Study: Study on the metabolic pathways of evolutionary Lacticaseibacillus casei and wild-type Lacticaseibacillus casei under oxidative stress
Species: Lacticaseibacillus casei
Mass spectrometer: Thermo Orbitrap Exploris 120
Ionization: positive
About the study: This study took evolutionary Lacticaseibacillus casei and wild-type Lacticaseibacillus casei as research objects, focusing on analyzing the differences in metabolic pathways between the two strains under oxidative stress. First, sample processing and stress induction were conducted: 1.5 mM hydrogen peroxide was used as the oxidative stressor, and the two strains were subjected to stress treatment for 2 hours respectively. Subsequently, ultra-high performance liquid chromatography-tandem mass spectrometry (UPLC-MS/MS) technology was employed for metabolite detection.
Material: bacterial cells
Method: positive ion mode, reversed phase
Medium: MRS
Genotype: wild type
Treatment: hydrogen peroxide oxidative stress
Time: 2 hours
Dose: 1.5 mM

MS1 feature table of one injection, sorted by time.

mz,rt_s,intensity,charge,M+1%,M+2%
783.436,181,7.0e6,1,39,-
587.284,181,4.2e6,1,30,-
435.228,181,3.7e6,2,45,-
357.195,181,2.7e6,-,-,-
568.941,181,2.6e6,3,82,-
539.743,181,2.5e6,2,52,-
205.097,181,2.3e6,-,-,-
867.411,181,2.0e6,2,80,-
222.626,182,7.4e6,2,28,-
424.171,182,4.2e6,-,-,-
116.071,182,3.0e6,-,-,-
204.136,182,2.3e6,-,-,-
668.985,182,2.1e6,-,-,-
221.170,182,2.1e6,-,-,-
502.251,182,2.0e6,-,-,-
618.779,182,8.1e6,2,66,-
317.682,182,6.2e6,2,39,-
215.139,182,5.0e6,-,-,-
387.224,182,3.5e6,-,-,-
420.733,182,3.4e6,2,67,-
300.179,182,2.1e6,-,-,-
607.929,182,2.1e6,3,89,-
911.389,182,7.1e6,2,107,-
753.845,182,5.7e6,2,96,-
631.319,182,4.1e6,2,77,-
853.454,182,4.0e6,1,34,-
508.257,182,3.9e6,2,63,-
655.324,182,3.7e6,2,94,-
439.225,182,3.3e6,2,67,-
505.233,182,3.0e6,2,49,-
530.294,182,3.0e6,-,-,-
606.298,182,2.0e6,2,58,-
343.198,182,1.4e7,1,20,-
195.113,182,1.2e7,1,9,-
338.177,182,6.4e6,2,39,-
565.752,182,5.8e6,2,61,-
304.187,182,5.6e6,-,-,-
378.704,182,3.9e6,2,43,-
157.097,182,3.4e6,-,-,-
511.233,182,3.3e6,2,44,-
499.234,182,3.2e6,-,-,-
759.370,182,3.2e6,3,93,-
656.323,182,3.1e6,1,62,-
330.203,182,2.7e6,-,-,-
192.138,182,2.1e6,-,-,-
764.319,182,2.1e6,-,-,-
528.260,182,2.1e6,-,-,-
748.358,182,2.0e6,2,99,-
383.720,183,1.1e7,2,36,-
260.161,183,1.0e7,-,-,-
214.629,183,7.3e6,-,-,-
633.317,183,6.4e6,2,78,-
466.733,183,5.4e6,2,50,-
584.784,183,5.3e6,2,50,-
832.402,183,5.0e6,2,81,-
360.688,183,4.8e6,2,30,-
533.252,183,4.3e6,2,46,-
575.264,183,3.9e6,2,52,-
468.233,183,3.8e6,2,40,-
318.202,183,2.4e6,-,-,-
260.178,183,2.3e6,-,-,-
703.851,183,2.0e6,2,69,-
695.343,183,1.4e7,2,69,-
598.321,183,4.9e6,1,24,-
253.118,183,4.8e6,-,-,-
788.376,183,4.8e6,2,81,-
545.257,183,3.9e6,-,-,-
767.370,183,3.2e6,2,74,-
435.242,183,3.1e6,2,54,-
404.202,183,2.5e6,2,57,-
529.299,183,2.2e6,-,-,-
587.781,183,2.1e6,-,-,-
496.744,183,2.1e6,2,53,-
527.283,183,8.7e6,1,24,-
615.311,183,7.3e6,1,33,-
432.696,183,7.2e6,2,46,-
499.257,183,6.2e6,2,48,-
555.297,183,4.9e6,-,-,-
611.279,183,3.5e6,-,-,-
352.151,183,3.1e6,-,-,-
258.170,183,3.0e6,-,-,-
462.720,183,2.4e6,-,-,-
498.736,183,2.1e6,-,-,-
312.161,183,2.1e6,-,-,-
785.361,183,7.5e6,2,82,-
256.851,183,5.4e6,3,62,-
600.300,183,4.6e6,1,29,-
558.290,183,4.1e6,-,-,-
441.235,183,3.9e6,-,-,-
441.720,183,3.4e6,-,-,-
203.139,183,3.2e6,-,-,-
561.290,183,3.1e6,-,-,-
466.241,183,2.6e6,-,-,-
656.811,183,2.4e6,-,-,-
228.134,183,2.3e6,-,-,-
342.172,183,2.2e6,-,-,-
757.010,183,2.2e6,3,117,-
717.345,183,2.2e6,-,-,-
280.129,184,1.1e7,1,16,-
472.241,184,7.6e6,2,41,-
